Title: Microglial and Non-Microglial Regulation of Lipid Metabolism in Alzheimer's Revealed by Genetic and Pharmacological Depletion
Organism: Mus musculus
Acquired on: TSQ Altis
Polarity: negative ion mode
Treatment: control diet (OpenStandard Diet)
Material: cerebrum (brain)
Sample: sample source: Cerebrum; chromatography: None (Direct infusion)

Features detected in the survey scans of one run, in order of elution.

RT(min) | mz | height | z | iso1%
0.69 | 628.2 | 3.0e4 | - | -
0.69 | 534.1 | 2.6e4 | - | -
0.69 | 961.8 | 2.3e4 | - | -
0.69 | 846.1 | 1.5e4 | - | -
0.70 | 809.2 | 3.7e4 | - | -
0.70 | 914.0 | 3.4e4 | - | -
0.70 | 704.6 | 3.1e4 | - | -
0.70 | 630.8 | 3.1e4 | - | -
0.70 | 669.1 | 2.6e4 | - | -
0.70 | 929.0 | 2.5e4 | - | -
0.70 | 625.3 | 2.5e4 | - | -
0.70 | 578.4 | 1.8e4 | - | -
0.72 | 780.6 | 5.3e4 | - | -
0.72 | 973.3 | 3.4e4 | - | -
0.72 | 881.3 | 3.2e4 | - | -
0.72 | 943.2 | 3.1e4 | - | -
0.72 | 798.0 | 3.0e4 | - | -
0.72 | 984.8 | 2.8e4 | - | -
0.72 | 872.9 | 2.6e4 | - | -
0.72 | 653.4 | 2.6e4 | - | -
0.72 | 569.0 | 2.3e4 | - | -
0.74 | 890.4 | 6.6e4 | - | -
0.74 | 846.6 | 5.4e4 | - | -
0.74 | 702.5 | 5.0e4 | - | -
0.74 | 755.5 | 3.9e4 | - | -
0.74 | 953.1 | 3.5e4 | - | -
0.74 | 586.1 | 3.3e4 | - | -
0.74 | 966.5 | 2.9e4 | - | -
0.74 | 941.5 | 2.7e4 | - | -
0.74 | 950.9 | 2.7e4 | - | -
0.74 | 575.3 | 2.6e4 | - | -
0.74 | 957.0 | 2.6e4 | - | -
0.74 | 922.9 | 1.8e4 | - | -
0.75 | 993.1 | 4.1e4 | - | -
0.75 | 557.5 | 3.5e4 | - | -
0.75 | 731.9 | 3.4e4 | - | -
0.75 | 803.9 | 3.0e4 | - | -
0.75 | 945.5 | 2.8e4 | 1 | 87
0.75 | 919.3 | 2.6e4 | - | -
0.75 | 522.6 | 2.4e4 | - | -
